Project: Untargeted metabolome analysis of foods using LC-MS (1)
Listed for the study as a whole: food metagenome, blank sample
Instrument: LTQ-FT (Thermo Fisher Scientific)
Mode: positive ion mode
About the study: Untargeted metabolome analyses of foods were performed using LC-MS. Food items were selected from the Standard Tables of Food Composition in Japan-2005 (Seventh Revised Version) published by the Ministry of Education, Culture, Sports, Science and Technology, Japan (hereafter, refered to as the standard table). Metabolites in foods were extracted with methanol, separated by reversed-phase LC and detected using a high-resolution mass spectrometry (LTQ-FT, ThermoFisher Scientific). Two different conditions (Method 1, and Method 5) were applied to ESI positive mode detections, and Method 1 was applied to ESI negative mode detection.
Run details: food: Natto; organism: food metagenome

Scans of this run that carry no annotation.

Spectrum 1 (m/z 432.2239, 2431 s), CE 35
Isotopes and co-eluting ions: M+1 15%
>33%: 276.1162 414.2143 228.0289 | 8-33%: 205.0326 277.2296 415.2635 188.1415 | <8%: 156.8972 183.0234

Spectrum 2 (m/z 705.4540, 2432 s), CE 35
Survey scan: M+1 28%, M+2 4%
>33%: 662.3293 575.2905 670.3352 667.2624 688.4051 649.9888 685.0058 626.7084 637.4584 687.4116 592.4784 559.9146 689.4061 602.3753 692.1440 603.1555 375.2468 614.3754

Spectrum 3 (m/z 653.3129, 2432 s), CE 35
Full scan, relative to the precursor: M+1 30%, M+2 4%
>33%: 488.3284 470.1646 | 8-33%: 635.2640 460.3550 | <8%: 357.1656 417.1295 487.7050 452.3450 442.3281 643.9362 338.3134 538.3782 636.4643 482.3141

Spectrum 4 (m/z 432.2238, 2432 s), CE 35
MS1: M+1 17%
>33%: 276.0968 414.2680 228.0229 | 8-33%: 205.0342 277.2049 188.0568 | <8%: 182.9781 415.3726 156.9159 386.1634

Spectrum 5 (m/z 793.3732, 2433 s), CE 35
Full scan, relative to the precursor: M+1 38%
>33%: 662.3239 645.2842 663.2996 646.3726 776.3893 775.3942 | 8-33%: 627.2376 563.2247 498.1863 644.2592 628.3887 546.2651 564.3298 617.2365 777.4301 758.3564 532.2992 528.1180

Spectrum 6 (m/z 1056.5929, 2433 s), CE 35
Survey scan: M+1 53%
>33%: 951.5797 933.3851 | 8-33%: 765.4818 502.3605 723.4101 852.4772 | <8%: 595.2887 1030.5245 1038.3381 823.4534

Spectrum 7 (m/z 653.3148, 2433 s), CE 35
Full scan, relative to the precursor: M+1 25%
>33%: 488.2136 470.1650 | 8-33%: 635.3215 417.2289 | <8%: 357.1523 442.0188 460.3138 644.1948 452.3044

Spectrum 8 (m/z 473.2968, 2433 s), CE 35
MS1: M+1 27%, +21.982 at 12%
>33%: 261.1028 243.0911 342.2220 | 8-33%: 455.2051 212.9763 197.0416 341.3310 260.2185 454.4469 360.2959 464.2863 | <8%: 227.1237 225.0271 340.1139 247.1345 229.0445 392.6724

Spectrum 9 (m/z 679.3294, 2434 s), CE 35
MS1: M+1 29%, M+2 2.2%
>33%: 548.2565 433.2375 661.3425 | 8-33%: 530.2719 549.2805 302.1273 520.2874 467.3906 662.4891 580.3437 431.1357 415.1722 564.4422 434.2192 419.2180 643.2946 466.3571 502.2564

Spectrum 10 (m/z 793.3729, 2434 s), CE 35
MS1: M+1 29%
>33%: 662.3139 645.2946 775.4518 663.3408 | 8-33%: 646.2950 776.3647 644.5178 627.2285 563.2569 528.0704 617.3049 532.2287 546.2545 564.2540 498.2469 758.3956 | <8%: 545.1295 628.2823

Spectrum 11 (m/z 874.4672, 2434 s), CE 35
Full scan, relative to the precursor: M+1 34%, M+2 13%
>33%: 495.2647 755.4233 | 8-33%: 478.2951 450.2997 496.3118 856.5201 756.5126 857.4108 477.3104 493.3702 380.3066 | <8%: 621.2731 758.2766 451.3674 325.3474 479.2960 467.3958 603.4236

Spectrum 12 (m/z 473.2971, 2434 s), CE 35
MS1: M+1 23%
>33%: 243.2137 341.9109 261.2095 455.0657 | 8-33%: 213.2336 456.3582 437.3963 247.0380 427.3690 197.1778 225.1901 | <8%: 360.4445 340.1533 227.2706 463.7913 330.2884 185.0870 457.9564

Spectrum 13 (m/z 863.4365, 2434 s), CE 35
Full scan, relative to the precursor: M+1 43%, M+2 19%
>33%: 845.3679 550.3217 551.4763 | 8-33%: 846.3903 435.3064 663.3380 645.2394 732.4155 419.2646 714.3765 512.1654 436.3358 514.4875 706.9892 321.2984 827.4614 819.7629 799.3360

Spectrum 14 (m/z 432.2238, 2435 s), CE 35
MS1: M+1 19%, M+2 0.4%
>33%: 276.2081 414.2336 | 8-33%: 228.1112 204.9938 188.1504 | <8%: 183.0020 157.0024 386.2700

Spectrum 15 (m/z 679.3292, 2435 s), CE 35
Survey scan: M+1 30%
>33%: 548.2485 433.2137 661.3408 | 8-33%: 530.2406 302.1602 549.2217 467.3879 662.3497 520.2459 580.3450 564.3724 434.2242 431.1366 466.3647 415.1857 | <8%: 419.2233 643.3375 531.2786

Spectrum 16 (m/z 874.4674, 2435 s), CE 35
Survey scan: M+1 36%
>33%: 495.2646 755.3926 | 8-33%: 450.1775 478.3092 496.3889 756.4768 856.4749 857.5218 477.5182 493.2673 | <8%: 479.3216 367.1790 621.2600 603.3538 380.2474 467.4408 451.3437 740.3745

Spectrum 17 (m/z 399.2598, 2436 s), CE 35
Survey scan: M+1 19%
>33%: 229.2145 | 8-33%: 381.2555 286.2285 353.2362 | <8%: 284.0754

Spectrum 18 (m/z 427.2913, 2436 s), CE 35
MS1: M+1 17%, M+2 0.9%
>33%: 313.1136 203.1411 298.2331 411.2472 340.1283 227.0300 412.2991 230.1854 229.1297 | 8-33%: 311.8531 280.2121 394.1621 316.1562 268.1059 295.1966 419.9318 211.0297 314.3819

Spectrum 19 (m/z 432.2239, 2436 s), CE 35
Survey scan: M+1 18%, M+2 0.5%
>33%: 276.1076 414.2436 228.0176 | 8-33%: 205.0154 188.0590 | <8%: 183.0088 156.9039 386.1841

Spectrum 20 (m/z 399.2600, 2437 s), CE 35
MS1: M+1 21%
>33%: 229.2177 | 8-33%: 381.1856 286.2034 353.2235 | <8%: 268.1180 211.1608

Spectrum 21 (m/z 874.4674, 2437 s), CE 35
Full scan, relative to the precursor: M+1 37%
>33%: 495.2446 755.4695 | 8-33%: 478.3181 496.3367 450.3081 856.4070 756.4776 857.4110 493.2891 | <8%: 451.2834 325.2290 738.4800 621.2523 479.3204 467.4545 367.1162 603.4363 758.3591

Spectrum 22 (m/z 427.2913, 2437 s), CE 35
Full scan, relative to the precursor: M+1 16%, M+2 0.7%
>33%: 340.1276 203.1367 226.9470 313.0713 298.1462 | 8-33%: 312.1080 411.2259 412.3405 295.2673 230.0668 229.1064 314.0603 156.0603 199.0150 419.7247 | <8%: 280.0876 267.2936 211.1623

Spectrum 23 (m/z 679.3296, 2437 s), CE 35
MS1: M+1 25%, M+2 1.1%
>33%: 548.2182 433.2462 661.3806 | 8-33%: 530.2211 549.3051 662.3387 302.0822 467.3489 564.4582 520.2220 415.2072 580.2844 434.1851 431.1460 419.2150 466.3546 503.2561 531.2901

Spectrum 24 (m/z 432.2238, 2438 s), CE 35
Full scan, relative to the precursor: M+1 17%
>33%: 276.1100 414.2071 228.0247 | 8-33%: 205.0241 | <8%: 187.9945 183.0056 386.2783 156.9384

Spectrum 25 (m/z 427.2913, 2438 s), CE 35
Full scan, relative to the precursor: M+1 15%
>33%: 340.1297 203.0272 227.1085 313.1251 | 8-33%: 298.1532 411.4065 312.1057 295.1455 229.1306 230.1403 412.3457 199.0132 314.2275 280.1727

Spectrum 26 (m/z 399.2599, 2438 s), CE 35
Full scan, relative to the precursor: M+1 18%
>33%: 229.2018 | 8-33%: 381.1735 286.2041 353.1872

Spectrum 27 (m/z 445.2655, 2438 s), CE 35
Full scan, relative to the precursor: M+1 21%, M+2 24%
>33%: 313.3052 261.0633 243.1183 426.2873 427.2166 314.1691 312.1753 399.4736 | 8-33%: 435.6723 282.3499 248.0781 422.9322 185.0550 428.2831 244.9491 246.0863 196.9392 436.3616

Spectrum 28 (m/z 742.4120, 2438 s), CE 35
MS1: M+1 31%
>33%: 465.3246 466.4043 464.3411 | 8-33%: 437.3736 436.2814 631.5402 352.1919 630.5440 351.3014 | <8%: 678.5318 438.2933 534.4482 533.3691 323.2056 629.4965

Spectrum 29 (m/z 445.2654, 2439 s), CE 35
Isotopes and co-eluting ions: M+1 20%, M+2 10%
>33%: 261.0891 314.2409 243.2050 427.3957 185.0132 | 8-33%: 435.7599 426.7158 332.2543 197.0512 | <8%: 387.8650 219.1413 156.9454 342.7976 233.1785 199.1809 424.0566 296.2874 439.1240

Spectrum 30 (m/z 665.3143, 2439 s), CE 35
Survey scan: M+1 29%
>33%: 516.2326 647.2766 | 8-33%: 369.1564 629.2048 534.3200 487.9555 547.2297 646.5006 240.1136 387.2169 | <8%: 529.2437 548.3668 408.0872 498.1671

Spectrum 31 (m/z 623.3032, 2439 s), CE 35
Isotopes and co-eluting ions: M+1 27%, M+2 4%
>33%: 605.3619 492.1821 423.2198 474.1829 405.2761 | 8-33%: 587.3967 604.7527 456.3440 348.1897 | <8%: 464.2775 577.2700 457.3054 600.7093 344.2283 446.5018

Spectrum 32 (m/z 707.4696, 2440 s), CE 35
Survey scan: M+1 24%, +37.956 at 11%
>33%: 614.0920 637.4304 | 8-33%: 638.3016 667.7094 684.5333 608.2059 689.5045 626.1601 675.7332 695.0486 602.3570 587.8431 697.7767 542.0097 545.8329 685.5474 652.2043 565.6115

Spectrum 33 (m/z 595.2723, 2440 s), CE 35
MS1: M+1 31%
>33%: 430.2885 412.3585 560.2927 578.3198 280.0959 413.2208 577.4503 270.1143 263.1231 397.4069 | 8-33%: 576.4992 532.2684 559.3380 542.2774 385.2826 367.1333 316.2244 433.1106

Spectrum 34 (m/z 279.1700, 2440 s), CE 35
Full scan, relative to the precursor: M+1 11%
>33%: 119.9546 233.1615 165.9960 | 8-33%: 261.0251 86.0293 | <8%: 132.0850 262.1847

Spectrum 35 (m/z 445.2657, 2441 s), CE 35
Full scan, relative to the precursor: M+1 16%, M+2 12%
>33%: 314.0950 261.0776 243.1358 427.2623 | 8-33%: 184.9527 | <8%: 225.0968 197.0608 399.2530 426.3817

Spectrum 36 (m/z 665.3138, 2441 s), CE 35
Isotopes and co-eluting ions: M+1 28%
>33%: 516.1285 647.2892 | 8-33%: 369.1119 629.1838 534.2023 488.0399 240.1480 | <8%: 646.6605 547.2352 387.2106 498.1655 548.2862

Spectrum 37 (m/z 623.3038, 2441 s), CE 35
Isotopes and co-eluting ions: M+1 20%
>33%: 605.2910 492.2523 423.2233 405.2020 | 8-33%: 474.1816 587.2511 456.2194 348.1868 | <8%: 464.3939 344.2563 201.1111 292.2041

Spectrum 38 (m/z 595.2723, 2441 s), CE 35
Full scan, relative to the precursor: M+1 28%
>33%: 578.3651 280.1578 430.2522 412.2308 560.4451 413.1436 577.3120 270.1552 559.7062 397.3352 263.1148 | 8-33%: 532.1957 576.3770 385.2469 542.3769 550.3568 316.1075 433.0724

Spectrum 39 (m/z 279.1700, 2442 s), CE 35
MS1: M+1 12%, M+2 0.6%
>33%: 120.0264 166.0571 233.1593 | 8-33%: 261.0815 85.9585 | <8%: 262.1161

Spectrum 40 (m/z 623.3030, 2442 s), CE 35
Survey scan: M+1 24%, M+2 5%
>33%: 605.2661 492.2203 423.2755 474.2004 405.2872 | 8-33%: 587.4431 456.1215 348.1526 | <8%: 201.0704 577.2462 464.2452

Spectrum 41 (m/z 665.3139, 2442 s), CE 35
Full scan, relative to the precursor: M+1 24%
>33%: 516.1275 647.3206 | 8-33%: 369.1938 629.2657 534.1855 488.0594 240.1080 | <8%: 646.6198 547.2200 548.2761 408.1909 498.1721 529.1748

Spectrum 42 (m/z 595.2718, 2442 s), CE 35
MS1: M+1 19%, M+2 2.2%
>33%: 280.0921 430.1486 412.1577 413.1338 560.2603 578.3218 577.3629 270.1083 397.2485 | 8-33%: 532.2324 559.4874 385.3009 263.0928 542.2042 316.1378 262.3046 550.3338 576.3671

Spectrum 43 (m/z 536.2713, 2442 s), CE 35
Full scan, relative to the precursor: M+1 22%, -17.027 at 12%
>33%: 518.3425 | 8-33%: 519.2363 388.2311 501.2119 405.2667 279.1171 258.1031 | <8%: 473.0659

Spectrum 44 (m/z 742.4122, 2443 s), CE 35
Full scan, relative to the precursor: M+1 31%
>33%: 464.3124 | 8-33%: 436.3223 629.4454 351.2090 | <8%: 532.3112

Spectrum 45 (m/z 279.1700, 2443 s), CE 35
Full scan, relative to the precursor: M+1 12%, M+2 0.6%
>33%: 120.0242 165.9889 233.1620 | 8-33%: 261.1277 85.9820

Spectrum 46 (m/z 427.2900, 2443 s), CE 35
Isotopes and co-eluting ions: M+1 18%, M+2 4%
>33%: 312.1097 | 8-33%: 229.1850 296.0891 328.2241 267.2255 314.2755 409.4004 | <8%: 231.0627 199.0712 340.2351 196.8963 384.0321 381.2656 181.9842 262.1381 233.1640 415.4424

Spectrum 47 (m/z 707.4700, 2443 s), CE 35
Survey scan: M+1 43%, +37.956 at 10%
>33%: 650.6580 524.1165 689.3145 362.3061 642.4428 | 8-33%: 625.6730 576.3762 647.4162 473.1218 675.2059 676.2979 614.8660 671.1192 496.3819 464.4136 619.0317 542.3277 680.8884

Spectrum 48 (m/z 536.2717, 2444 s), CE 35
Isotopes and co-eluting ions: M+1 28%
>33%: 518.3519 | 8-33%: 519.2258 388.2206 501.1146 279.1435 405.2805 472.9413 | <8%: 258.1666

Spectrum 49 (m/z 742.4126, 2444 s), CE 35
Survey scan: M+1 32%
>33%: 464.3018 | 8-33%: 436.3309 629.3865 351.1810 | <8%: 532.3069

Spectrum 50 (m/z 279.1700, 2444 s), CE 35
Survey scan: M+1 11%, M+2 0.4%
>33%: 165.9824 119.9611 167.0239 234.0968 121.0226 | 8-33%: 85.9831 262.0600 233.0434 260.9630 86.9788 | <8%: 272.2130 131.9497

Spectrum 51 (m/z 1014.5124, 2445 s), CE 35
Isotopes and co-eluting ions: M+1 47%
>33%: 795.3645 866.4292 883.4093 794.4521 812.4541 865.4597 996.4260 | 8-33%: 695.3128 713.3675 696.4680 777.4210 498.4489 979.4316 978.4342 848.5016 | <8%: 776.3638 799.3489 847.2910

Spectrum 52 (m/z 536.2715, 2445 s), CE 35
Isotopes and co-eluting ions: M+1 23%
>33%: 518.3524 | 8-33%: 519.2303 501.0971 388.1442 405.2724 279.2010 473.0884 | <8%: 258.1355

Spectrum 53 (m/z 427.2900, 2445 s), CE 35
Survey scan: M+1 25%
>33%: 312.2087 | 8-33%: 414.9873 328.3747 310.3098 384.2544 314.3809 339.8096 199.2188 267.2578 409.1898 280.2519 327.1696 398.9674 169.1202 268.1274 183.1450 215.0182 | <8%: 265.2904

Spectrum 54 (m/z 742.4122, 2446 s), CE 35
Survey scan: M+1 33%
>33%: 464.3140 | 8-33%: 436.3218 629.4044 351.2146 | <8%: 532.3602

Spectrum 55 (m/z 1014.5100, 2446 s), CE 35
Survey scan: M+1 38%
>33%: 795.3630 866.5042 883.4847 794.3860 812.3719 | 8-33%: 996.4037 865.4043 498.4363 713.4352 777.3599 696.4182 695.4674 979.4681 776.4990 | <8%: 848.2845 900.3921 997.4436 978.4946

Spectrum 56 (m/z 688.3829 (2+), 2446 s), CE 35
>33%: 851.4926 | 8-33%: 525.2914 508.4163 964.5445 412.2010 | <8%: 497.4319 1149.5872 480.3065 575.4278

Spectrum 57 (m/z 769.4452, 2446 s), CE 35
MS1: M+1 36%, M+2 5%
>33%: 636.4211 619.2101 751.5885 542.3709 508.2193 | 8-33%: 520.2684 525.3779 591.4952 537.4135 409.1591 656.3203 752.5205 479.9466 407.0655 | <8%: 640.2266 480.5820 465.2157 715.3155

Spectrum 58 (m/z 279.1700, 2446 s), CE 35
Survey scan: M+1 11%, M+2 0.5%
>33%: 165.9947 167.0948 119.9489 234.1449 | 8-33%: 121.0490 262.1382 233.0638 85.8755 261.0619 86.9284 | <8%: 132.1388

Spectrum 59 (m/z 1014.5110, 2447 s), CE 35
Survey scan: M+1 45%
>33%: 795.3652 866.4541 883.4117 794.3907 812.4961 865.4659 996.4507 | 8-33%: 498.3164 713.3275 695.3500 696.4258 | <8%: 848.3429 777.3635 979.5923 997.5193 978.4988 776.5500 665.2987

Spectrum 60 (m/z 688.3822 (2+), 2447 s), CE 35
>33%: 851.5021 | 8-33%: 525.3106 508.2392 412.2076 964.5662 | <8%: 852.5314 480.3690 497.3555 1149.6564 670.5598
